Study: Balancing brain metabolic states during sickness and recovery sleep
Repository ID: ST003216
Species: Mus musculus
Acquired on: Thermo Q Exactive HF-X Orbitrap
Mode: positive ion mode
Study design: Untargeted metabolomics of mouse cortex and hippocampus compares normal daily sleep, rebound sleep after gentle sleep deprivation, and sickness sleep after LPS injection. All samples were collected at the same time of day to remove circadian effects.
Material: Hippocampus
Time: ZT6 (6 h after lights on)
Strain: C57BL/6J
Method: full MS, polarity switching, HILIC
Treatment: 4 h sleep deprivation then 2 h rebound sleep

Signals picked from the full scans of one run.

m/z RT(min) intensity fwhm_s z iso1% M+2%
241.154 2.51 6.0e5 59 - - -
159.065 2.51 4.1e5 35 - - -
114.066 2.52 4.1e6 73 1 4 -
83.060 2.52 3.9e6 9 - - -
104.107 2.52 9.2e5 40 - - -
73.065 2.54 4.0e5 61 - - -
276.195 2.60 4.8e5 114 - - -
124.052 2.60 4.8e5 6 - - -
134.044 2.60 2.8e5 58 - - -
703.573 2.60 2.7e5 25 - - -
544.455 2.62 1.6e6 53 1 38 -
488.393 2.62 1.5e6 50 - - -
195.122 2.62 9.8e5 35 - - -
359.217 2.62 4.0e5 9 - - -
572.487 2.62 3.6e5 45 - - -
226.179 2.62 3.0e5 21 - - -
244.190 2.62 3.0e5 29 - - -
302.195 2.64 1.7e6 9 1 13 -
129.110 2.64 1.4e6 33 - - -
300.201 2.64 3.0e5 28 - - -
98.071 2.66 6.1e6 3 - - -
74.096 2.66 3.0e5 21 - - -
99.055 2.67 3.2e6 9 - - -
190.108 2.67 9.7e5 16 - - -
123.045 2.67 6.3e5 7 - - -
209.103 2.67 3.0e5 26 - - -
516.424 2.69 2.7e6 150 1 31 -
103.086 2.69 1.2e6 18 - - -
123.052 2.69 6.7e5 13 - - -
239.148 2.69 5.4e5 36 - - -
124.075 2.69 3.8e5 8 - - -
419.314 2.69 2.9e5 53 - - -
194.139 2.69 2.8e5 19 - - -
400.243 2.69 2.7e5 35 - - -
385.272 2.71 4.7e5 8 - - -
489.396 2.71 4.5e5 40 - - -
328.255 2.71 3.4e5 42 - - -
262.143 2.71 3.0e5 12 - - -
132.102 2.73 3.8e6 8 - - -
202.155 2.73 8.1e5 12 - - -
383.216 2.73 3.3e5 38 - - -
526.291 2.75 3.0e6 8 1 29 -
502.291 2.75 1.4e6 12 1 27 -
361.272 2.75 5.3e5 10 - - -
168.123 2.75 5.1e5 18 - - -
550.385 2.75 4.8e5 13 - - -
466.328 2.75 3.4e5 10 - - -
119.081 2.75 3.4e5 19 - - -
448.341 2.75 3.1e5 11 - - -
200.093 2.75 2.9e5 10 - - -
122.060 2.75 2.8e5 28 - - -
482.323 2.77 1.2e6 13 1 23 -
426.356 2.77 1.1e6 11 1 27 -
464.312 2.77 1.0e6 8 - - -
480.307 2.77 1.0e6 13 - - -
568.338 2.77 6.6e5 13 - - -
162.058 2.77 5.3e5 7 - - -
114.102 2.77 5.3e5 6 - - -
180.159 2.79 3.6e5 63 - - -
570.281 2.79 2.8e5 8 - - -
133.105 2.79 2.7e5 16 - - -
99.055 2.82 4.6e6 4 - - -
74.060 2.82 3.9e6 17 - - -
113.071 2.82 2.1e6 22 - - -
81.045 2.82 1.7e6 8 - - -
84.081 2.82 1.6e6 17 - - -
128.082 2.82 9.9e5 16 - - -
87.055 2.82 6.3e5 21 - - -
117.066 2.82 6.1e5 15 - - -
383.314 2.82 4.7e5 56 - - -
130.097 2.82 4.3e5 18 - - -
190.097 2.82 4.3e5 11 - - -
86.084 2.82 3.4e5 7 - - -
225.134 2.82 3.2e5 10 - - -
166.097 2.84 3.0e6 28 - - -
230.139 2.84 9.8e5 29 - - -
192.068 2.84 7.4e5 7 - - -
152.082 2.84 6.3e5 18 - - -
111.055 2.84 5.3e5 21 - - -
144.065 2.84 3.2e5 8 - - -
156.076 2.84 2.7e5 21 - - -
202.183 2.86 2.9e6 4 - - -
136.021 2.86 1.8e6 68 - - -
207.124 2.86 1.5e6 33 - - -
663.452 2.86 5.2e5 62 - - -
129.102 2.86 3.5e5 18 - - -
313.175 2.88 7.9e5 29 - - -
193.133 2.88 7.3e5 31 - - -
179.129 2.88 3.7e5 7 - - -
212.149 2.88 2.9e5 24 - - -
210.079 2.90 3.0e6 6 - - -
73.076 2.90 2.0e6 24 - - -
256.165 2.90 4.9e5 20 - - -
208.107 2.90 4.8e5 29 - - -
151.098 2.92 5.8e6 11 - - -
122.071 2.92 5.6e6 6 - - -
101.071 2.92 4.7e6 22 - - -
101.034 2.92 4.1e6 3 - - -
153.113 2.92 3.8e6 8 - - -
163.097 2.92 3.8e6 7 - - -
111.091 2.92 3.7e6 9 - - -
137.082 2.92 3.6e6 16 - - -
165.113 2.92 3.5e6 20 - - -
136.087 2.92 3.3e6 3 - - -
149.082 2.92 3.2e6 7 - - -
87.091 2.92 3.1e6 11 - - -
176.093 2.92 2.8e6 8 - - -
140.082 2.92 2.8e6 21 - - -
138.102 2.92 2.7e6 4 - - -
84.055 2.92 2.6e6 19 - - -
125.082 2.92 2.3e6 20 - - -
178.108 2.92 2.2e6 4 - - -
454.291 2.92 2.1e6 7 - - -
99.091 2.92 2.1e6 3 - - -
400.341 2.92 1.7e6 12 - - -
81.045 2.92 1.7e6 3 - - -
106.086 2.92 1.6e6 8 - - -
95.060 2.92 1.6e6 4 - - -
167.092 2.92 1.6e6 8 - - -
164.093 2.92 1.5e6 8 - - -
544.338 2.92 1.5e6 13 1 37 -
139.097 2.92 1.4e6 18 - - -
217.118 2.92 1.4e6 8 - - -
179.092 2.92 1.1e6 12 - - -
114.102 2.92 1.0e6 7 - - -
188.092 2.92 9.9e5 6 - - -
154.097 2.92 9.4e5 22 - - -
115.050 2.92 9.1e5 12 - - -
142.097 2.92 9.1e5 18 - - -
94.065 2.92 6.7e5 29 - - -
135.066 2.92 5.9e5 10 - - -
155.092 2.92 5.5e5 17 - - -
108.081 2.92 4.7e5 28 - - -
129.066 2.92 3.7e5 15 - - -
176.037 2.94 4.2e6 6 - - -
372.310 2.94 3.5e6 4 1 22 -
310.177 2.94 3.0e6 4 - - -
146.117 2.94 2.4e6 4 - - -
370.294 2.94 1.7e6 4 - - -
361.044 2.94 1.6e6 7 - - -
228.123 2.94 1.6e6 4 - - -
378.070 2.94 1.4e6 4 - - -
520.338 2.94 1.1e6 6 - - -
246.186 2.94 9.2e5 6 - - -
184.073 2.94 7.2e5 6 - - -
118.065 2.94 5.8e5 7 - - -
82.065 2.94 5.8e5 9 - - -
81.070 2.94 5.5e5 8 - - -
244.226 2.94 5.4e5 7 - - -
902.814 2.94 3.6e5 63 - - -
80.049 2.95 4.2e6 4 - - -
148.042 2.95 3.0e6 6 - - -
203.018 2.95 2.6e6 6 - - -
189.123 2.95 2.4e6 3 - - -
344.278 2.95 2.4e6 3 - - -
201.346 2.95 2.3e6 4 - - -
97.039 2.95 2.2e6 6 - - -
229.154 2.95 1.9e6 4 - - -
119.060 2.95 1.8e6 8 - - -
494.323 2.95 1.7e6 6 - - -
219.134 2.95 1.4e6 7 - - -
184.169 2.95 1.4e6 4 - - -
142.122 2.95 1.3e6 6 - - -
96.044 2.95 1.3e6 7 - - -
164.081 2.95 1.1e6 6 - - -
215.138 2.95 9.0e5 4 - - -
139.050 2.95 7.9e5 9 - - -
213.113 2.95 6.1e5 10 - - -
231.123 2.95 5.9e5 7 - - -
112.075 2.95 5.2e5 8 - - -
149.117 2.95 5.0e5 19 - - -
310.221 2.95 4.9e5 9 - - -
324.120 2.95 4.7e5 3 - - -
127.050 2.97 4.7e6 6 - - -
159.076 2.97 3.2e6 3 - - -
147.076 2.97 2.6e6 6 - - -
296.098 2.97 2.4e6 3 - - -
271.074 2.97 1.7e6 3 - - -
204.123 2.97 1.0e6 8 - - -
160.096 2.97 9.6e5 7 - - -
172.096 2.97 7.8e5 7 - - -
110.060 2.97 4.2e5 11 - - -
97.064 2.97 3.4e5 25 - - -
134.027 2.99 6.3e6 6 - - -
177.087 2.99 3.1e6 4 - - -
183.041 2.99 1.1e6 3 - - -
116.070 2.99 1.1e6 6 - - -
245.149 2.99 1.0e6 11 - - -
193.108 2.99 8.8e5 10 - - -
138.034 2.99 4.9e5 6 - - -
206.175 2.99 4.8e5 4 - - -
170.092 2.99 4.6e5 10 - - -
191.085 2.99 3.6e5 65 - - -
476.204 2.99 3.1e5 6 - - -
191.048 3.01 2.3e6 11 - - -
132.065 3.01 1.6e6 12 - - -
380.255 3.01 1.5e6 9 1 22 -
90.055 3.01 6.0e5 19 - - -
109.032 3.01 5.6e5 3 - - -
414.331 3.01 4.7e5 6 - - -
